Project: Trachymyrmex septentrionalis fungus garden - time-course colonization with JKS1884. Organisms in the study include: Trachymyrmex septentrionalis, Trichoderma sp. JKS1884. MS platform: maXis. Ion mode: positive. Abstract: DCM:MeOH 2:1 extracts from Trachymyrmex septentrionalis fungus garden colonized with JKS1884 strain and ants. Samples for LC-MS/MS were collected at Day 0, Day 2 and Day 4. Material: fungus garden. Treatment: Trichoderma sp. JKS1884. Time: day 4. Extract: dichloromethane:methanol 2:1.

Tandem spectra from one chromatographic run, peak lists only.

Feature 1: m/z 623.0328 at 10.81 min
289.941 17
300.326 44
301.328 13
331.955 28
333.944 14
353.970 14
393.974 36
413.974 19
415.979 18
455.988 21
457.980 24
475.989 25
477.990 60
540.005 77
541.006 13
558.015 31
620.702 69
623.033 100

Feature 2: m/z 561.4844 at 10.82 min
95.093 1
119.088 1
167.102 1
231.095 1
247.124 1
256.305 2
267.267 1
278.951 1
282.280 1
284.333 2
310.311 1
312.358 2
323.144 1
352.345 1
406.390 1
559.393 1
559.515 3
561.484 100

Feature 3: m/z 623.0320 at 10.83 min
204.973 12
282.274 17
300.320 31
301.330 21
331.955 12
393.972 22
413.973 17
415.972 14
455.984 27
476.001 23
477.991 37
478.986 12
540.004 100
558.009 15
620.637 13
620.708 74
621.431 13
623.033 100

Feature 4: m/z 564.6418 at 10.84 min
256.306 1
282.314 1
284.329 2
312.356 1
313.372 1
561.483 11
562.404 1
562.486 7
562.629 2
564.642 100

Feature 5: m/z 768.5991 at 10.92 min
102.136 9
132.094 8
144.105 12
202.139 10
218.135 10
221.050 14
236.148 46
457.377 8
474.377 100
475.374 23
494.344 9
512.352 18
640.476 84
641.481 25
734.592 35
735.592 19
750.595 32
751.600 31

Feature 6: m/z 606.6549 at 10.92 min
267.269 5
268.265 5
282.318 5
284.331 5
285.332 4
296.328 8
323.300 4
323.332 9
324.334 6
325.328 4
326.346 5
340.404 5
352.350 6
352.395 9
354.376 5
590.658 5
604.677 5
606.653 100

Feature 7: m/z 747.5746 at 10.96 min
184.077 3
207.100 2
335.218 2
411.211 2
463.292 2
466.300 2
505.294 2
523.323 7
524.339 3
617.458 2
633.437 5
634.441 4
635.448 22
636.452 5
637.449 4
707.501 2
745.572 12
747.574 100

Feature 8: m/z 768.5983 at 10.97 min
144.108 17
162.118 9
236.149 57
237.155 11
241.068 22
456.361 22
474.377 100
475.386 30
494.347 11
512.354 13
640.478 56
641.488 38
734.583 46
735.596 20
750.588 48
751.589 29
752.579 16
768.587 13

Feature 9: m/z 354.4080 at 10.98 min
268.301 1
282.314 2
300.325 27
301.329 3
310.348 1
354.408 100

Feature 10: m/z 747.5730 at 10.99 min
163.155 3
333.172 4
409.182 4
411.203 3
459.317 3
503.292 3
505.294 3
521.307 11
523.322 5
558.404 3
606.468 3
633.435 19
634.432 8
635.451 18
636.440 7
745.485 10
745.558 90
747.572 100

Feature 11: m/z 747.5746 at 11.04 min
130.095 3
193.079 2
205.145 2
354.977 2
409.178 2
445.271 2
451.364 2
505.327 2
521.303 8
523.326 5
620.480 2
633.430 14
634.446 2
635.441 13
636.461 3
637.477 2
745.560 24
747.572 100

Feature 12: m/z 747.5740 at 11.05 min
139.969 3
160.051 3
184.073 5
333.204 3
411.199 3
427.251 3
474.301 3
478.346 3
521.303 8
522.295 3
523.323 6
633.434 7
634.431 3
635.445 13
636.449 15
745.398 3
745.553 35
747.571 100

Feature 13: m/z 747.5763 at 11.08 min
99.114 5
109.109 5
111.123 6
120.935 5
123.044 4
351.173 5
464.487 4
467.395 4
503.289 5
521.315 7
522.325 5
523.320 7
633.425 29
634.432 14
635.432 10
745.487 5
745.558 100
747.573 54

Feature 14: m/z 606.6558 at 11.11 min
97.103 3
123.124 3
189.165 3
213.161 3
267.273 9
268.282 3
293.136 3
296.331 9
298.315 3
300.322 3
307.246 2
323.334 9
328.358 5
352.367 4
591.638 3
603.448 4
604.630 4
606.655 100

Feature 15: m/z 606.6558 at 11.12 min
133.103 4
195.182 5
267.271 7
268.268 6
284.321 3
296.332 5
298.316 4
323.330 6
340.378 4
352.391 13
354.379 4
356.387 4
560.502 4
588.604 4
591.672 3
604.458 3
604.643 8
606.656 100

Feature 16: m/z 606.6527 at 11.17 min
181.088 4
235.235 3
267.269 11
282.313 7
285.305 4
295.292 4
296.330 7
319.179 3
323.324 4
328.361 6
340.391 3
352.397 3
353.381 3
385.377 3
455.259 3
604.497 3
604.665 5
606.654 100

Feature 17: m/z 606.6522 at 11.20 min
106.076 6
195.137 7
214.153 6
267.270 26
284.344 11
294.316 10
323.325 29
329.331 5
331.216 6
338.359 6
340.409 6
352.383 13
568.977 5
590.648 6
606.654 100

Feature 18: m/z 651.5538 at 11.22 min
130.106 5
203.024 5
271.086 6
326.270 4
357.382 5
369.315 6
369.353 5
387.172 4
538.940 4
560.400 6
607.013 4
648.727 14
649.669 4
649.727 5
651.547 100

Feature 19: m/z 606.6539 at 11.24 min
121.064 5
267.268 8
268.276 4
272.300 5
283.252 4
284.333 5
285.345 3
296.330 7
299.356 3
300.324 8
323.328 5
328.358 11
335.352 4
352.401 5
356.391 3
567.464 4
590.658 4
606.651 100

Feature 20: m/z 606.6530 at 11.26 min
95.091 4
154.125 9
168.146 4
189.126 5
193.079 4
255.141 5
267.263 13
296.327 7
323.330 14
327.391 4
328.360 5
338.375 5
340.380 4
349.157 4
352.394 7
590.656 5
604.668 7
606.655 100

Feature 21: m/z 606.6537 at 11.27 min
185.178 4
221.124 6
245.128 4
268.272 5
269.238 4
282.321 10
284.333 7
300.321 6
323.335 15
324.334 4
328.357 7
340.385 7
353.399 4
356.323 6
356.402 4
603.627 4
604.653 6
606.653 100

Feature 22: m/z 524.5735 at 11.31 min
160.169 8
239.237 18
253.139 8
267.264 12
268.298 37
272.290 11
296.327 32
312.357 8
321.161 9
324.347 9
328.356 36
329.359 10
354.366 12
356.380 10
506.578 7
522.467 10
522.590 87
524.575 100

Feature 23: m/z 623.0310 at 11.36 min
282.307 11
291.935 12
300.319 42
301.328 35
333.952 12
353.971 11
391.968 12
393.976 18
415.972 23
475.989 18
477.986 17
478.977 11
540.005 79
541.004 21
558.013 18
620.703 100
621.431 11
623.027 67

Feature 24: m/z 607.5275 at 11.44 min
95.092 4
267.280 5
282.279 11
282.313 6
296.331 8
299.307 4
309.331 3
310.311 12
312.366 3
323.331 7
324.332 3
328.357 4
338.399 3
352.386 4
356.383 5
604.648 3
605.643 3
607.524 100

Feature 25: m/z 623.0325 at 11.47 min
125.994 17
282.314 17
289.944 25
300.292 17
300.329 93
301.335 39
331.950 35
393.970 47
413.972 21
455.987 30
457.987 15
477.992 57
540.003 100
558.017 49
620.637 20
620.704 68
621.413 23
623.036 75

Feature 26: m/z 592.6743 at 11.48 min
95.049 1
115.971 1
264.265 1
268.305 1
282.312 1
284.328 2
285.336 1
310.319 1
327.338 1
338.379 1
340.392 2
356.388 11
357.390 1
358.405 1
394.389 1
589.562 2
590.658 5
592.673 100

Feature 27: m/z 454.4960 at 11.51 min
105.037 4
109.108 3
156.179 3
170.191 4
200.237 7
255.285 4
268.293 3
282.311 8
284.331 18
285.338 4
300.326 27
301.333 4
338.382 13
339.370 3
340.387 5
356.262 4
452.518 100
454.494 4

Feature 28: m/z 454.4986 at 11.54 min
111.124 4
123.057 4
156.179 4
172.207 4
200.238 8
254.283 4
282.315 17
283.317 5
284.328 15
285.340 4
299.312 3
300.328 18
338.379 12
339.387 7
356.386 5
361.319 4
450.233 4
452.519 100

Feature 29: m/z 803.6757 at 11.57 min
123.078 1
146.979 1
163.076 1
193.107 2
198.974 1
241.072 2
299.062 1
309.170 2
425.319 2
734.676 2
801.630 3
803.673 100

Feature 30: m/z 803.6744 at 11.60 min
119.089 2
123.126 2
126.035 2
299.062 2
303.162 3
366.207 2
393.253 2
416.211 2
463.319 3
562.343 3
623.502 2
734.671 2
756.634 3
801.628 2
803.676 100

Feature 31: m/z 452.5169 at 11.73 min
176.156 2
200.239 3
226.250 2
254.278 2
256.303 3
258.274 2
282.315 3
284.335 19
285.333 3
300.322 9
310.338 3
328.356 3
338.348 3
338.389 2
367.429 2
450.496 3
452.517 100

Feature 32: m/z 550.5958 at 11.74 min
115.973 2
240.262 3
267.271 7
268.295 4
270.323 3
272.290 2
273.293 2
282.294 2
282.318 5
293.167 2
296.283 2
296.328 29
297.337 2
338.384 4
534.594 5
548.572 7
548.659 2
550.590 100

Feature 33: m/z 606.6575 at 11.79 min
114.135 2
240.267 3
267.274 8
282.331 3
284.338 5
285.275 3
294.320 3
300.323 3
352.396 4
590.620 5
591.697 2
604.388 2
604.568 3
606.654 100

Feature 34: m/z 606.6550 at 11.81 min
95.089 3
117.056 3
267.277 3
268.270 3
282.314 5
284.325 4
296.331 7
323.329 8
325.364 4
328.348 3
329.377 3
352.401 3
353.356 4
356.388 6
591.314 3
603.651 3
604.435 3
606.655 100

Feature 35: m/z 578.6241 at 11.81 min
191.112 6
239.240 7
270.308 9
295.302 10
296.322 9
300.323 6
310.306 7
312.362 9
321.312 6
323.339 6
324.365 7
338.330 6
340.383 7
352.396 10
426.477 7
563.625 6
576.646 14
578.625 100

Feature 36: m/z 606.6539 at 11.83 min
109.102 4
244.261 6
267.273 8
282.269 5
282.324 4
284.330 11
285.338 4
297.308 4
323.328 8
324.330 4
328.355 8
340.386 6
352.401 4
356.382 5
603.426 5
604.603 5
604.642 6
606.655 100

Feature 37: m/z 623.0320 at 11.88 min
282.279 27
289.945 15
300.293 30
300.324 93
301.318 15
331.956 23
393.969 47
415.968 29
455.987 28
457.988 15
475.990 58
477.987 41
540.007 69
541.006 18
558.011 31
620.706 100
621.418 24
623.033 90

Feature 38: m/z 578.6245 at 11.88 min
137.058 6
267.279 7
270.316 12
284.329 6
295.311 7
298.348 5
299.304 6
324.364 12
326.381 20
338.380 6
340.368 5
345.341 5
536.569 6
562.612 6
576.607 8
576.644 11
576.670 13
578.617 100

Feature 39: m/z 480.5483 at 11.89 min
115.970 3
159.026 2
184.207 2
214.874 2
217.098 2
228.288 2
256.300 5
312.359 3
328.307 2
328.360 4
329.355 3
338.372 3
356.388 11
357.383 2
358.392 2
386.947 2
465.543 2
480.549 100

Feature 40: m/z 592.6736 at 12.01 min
109.111 1
177.069 1
282.317 1
284.335 2
310.316 1
327.340 1
338.374 1
340.361 1
340.397 2
341.382 1
356.386 8
357.392 1
576.599 1
590.564 1
590.660 6
592.673 100

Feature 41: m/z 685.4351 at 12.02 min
123.115 7
179.113 8
264.266 10
283.291 5
317.208 6
354.374 6
367.210 5
513.281 5
589.496 5
610.377 5
685.437 100

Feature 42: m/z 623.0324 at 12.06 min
282.280 11
284.334 11
300.286 22
300.327 34
301.331 12
331.950 13
368.387 14
393.970 13
415.964 22
455.980 20
475.989 15
477.990 26
539.963 10
540.007 100
558.016 29
620.710 90
621.425 11
623.033 94

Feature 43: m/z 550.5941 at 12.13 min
101.069 2
267.268 6
268.276 3
281.136 2
282.318 4
284.328 5
296.330 27
297.332 5
298.312 3
298.341 3
300.335 3
324.367 2
377.232 2
534.595 3
535.589 3
548.567 8
548.612 4
550.591 100

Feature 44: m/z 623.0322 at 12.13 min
289.945 10
300.321 13
311.948 9
331.952 13
351.962 7
393.969 25
413.980 17
415.972 12
455.987 15
475.991 27
477.991 37
478.996 8
540.007 99
541.007 9
558.013 26
620.704 26
621.417 6
623.030 100

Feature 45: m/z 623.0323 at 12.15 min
289.942 8
331.953 10
333.946 9
351.959 13
353.955 9
391.979 7
393.972 31
413.978 15
415.974 16
455.980 17
457.982 7
475.999 23
477.987 49
540.004 93
541.012 11
558.015 32
620.701 17
623.032 100

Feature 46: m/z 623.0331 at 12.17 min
289.944 9
291.938 7
331.954 15
333.951 6
351.963 12
393.973 29
395.964 7
413.976 14
415.973 18
455.984 22
475.995 21
477.988 48
478.987 8
540.006 100
541.010 15
558.016 42
620.705 8
623.032 100

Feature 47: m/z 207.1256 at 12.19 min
107.065 11
111.074 6
124.092 41
125.091 17
147.066 13
147.093 6
148.049 8
148.090 100
149.060 6
149.085 16
150.070 18
162.134 7
164.095 23
165.091 9
165.117 33
166.101 14
178.103 6
207.126 12

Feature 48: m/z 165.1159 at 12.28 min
95.057 6
95.069 7
103.059 9
106.070 7
107.067 45
119.059 5
122.071 6
123.083 11
124.092 100
125.090 6
126.097 6
138.096 7
148.089 11
149.095 10
163.103 11

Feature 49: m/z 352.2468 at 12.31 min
100.117 35
111.119 4
114.132 100
115.134 7
120.083 8
124.087 6
128.149 4
141.964 4
148.093 8
175.123 12
184.093 4
185.112 8
230.141 40
233.170 14
261.164 9
270.067 5
285.195 5
302.222 11

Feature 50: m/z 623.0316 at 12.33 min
289.943 7
291.940 5
331.953 9
351.957 7
353.953 5
373.963 5
393.969 19
413.975 13
415.971 17
455.986 22
457.982 6
475.995 20
477.988 40
478.988 4
540.006 96
541.010 11
558.016 37
623.032 100

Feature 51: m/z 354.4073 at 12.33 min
100.114 3
114.133 3
123.115 3
148.092 6
156.101 2
171.158 2
172.111 2
176.111 2
214.095 2
230.143 17
231.144 4
233.166 2
254.147 2
258.162 3
282.097 2
311.294 2
338.144 2
354.408 100

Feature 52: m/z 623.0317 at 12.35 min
269.937 5
289.944 8
329.959 6
331.954 11
351.959 10
353.956 5
373.962 6
393.969 18
413.976 12
415.972 13
455.987 18
457.982 6
475.992 23
477.987 38
540.005 100
541.006 13
558.016 33
623.031 91

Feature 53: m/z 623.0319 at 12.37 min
269.938 5
287.947 5
289.943 7
290.926 5
331.952 10
351.960 11
353.954 6
393.970 24
413.977 14
415.972 14
455.987 22
457.980 7
475.992 24
477.989 42
540.006 100
541.010 12
558.018 34
623.033 95

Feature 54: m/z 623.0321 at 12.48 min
287.947 5
289.944 7
291.939 5
331.953 11
351.959 8
353.954 5
393.969 22
413.976 13
415.972 14
455.986 20
457.981 6
475.992 24
477.988 39
478.986 6
540.004 98
541.009 13
558.016 34
623.031 100

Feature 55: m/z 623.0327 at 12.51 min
287.948 5
289.943 9
290.928 5
331.954 12
351.958 10
393.970 22
395.966 4
413.976 15
415.971 14
455.986 21
457.983 6
475.993 25
477.989 39
478.989 6
540.006 100
541.009 11
558.016 34
623.032 90

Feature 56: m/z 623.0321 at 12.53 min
289.942 8
290.926 4
291.937 5
329.958 5
331.952 12
351.958 9
393.970 25
395.965 5
413.976 15
415.971 15
455.986 24
457.981 7
475.993 24
477.988 38
540.006 100
541.008 12
558.017 36
623.032 98

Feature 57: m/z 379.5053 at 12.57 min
115.964 71
118.974 14
131.975 21
133.973 100
151.985 61
152.982 17
238.917 16
247.932 22
254.888 13
290.923 12
298.971 17
313.207 11
313.949 12
314.860 14
331.217 14
351.955 13
355.950 16
373.965 19

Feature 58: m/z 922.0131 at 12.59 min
178.975 4
230.891 3
286.881 2
288.010 2
301.184 3
303.015 2
540.018 3
544.908 2
622.021 12
648.071 2
685.717 4
696.166 3
723.991 3
789.975 3
790.012 5
810.591 3
854.861 2
922.015 100

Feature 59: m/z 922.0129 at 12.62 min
268.058 2
284.919 4
337.298 2
387.002 2
504.751 2
538.722 2
565.954 3
572.365 2
602.046 3
622.029 13
645.674 2
677.951 3
705.980 2
710.251 2
739.940 2
791.737 3
798.865 2
922.008 100

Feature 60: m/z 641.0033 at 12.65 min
246.920 7
262.917 7
290.946 12
325.818 7
350.859 7
423.802 9
480.114 7
518.007 11
540.005 11
558.015 7
578.914 7
590.677 7
601.950 10
602.025 100
602.094 11
603.026 19
622.040 24
640.999 25
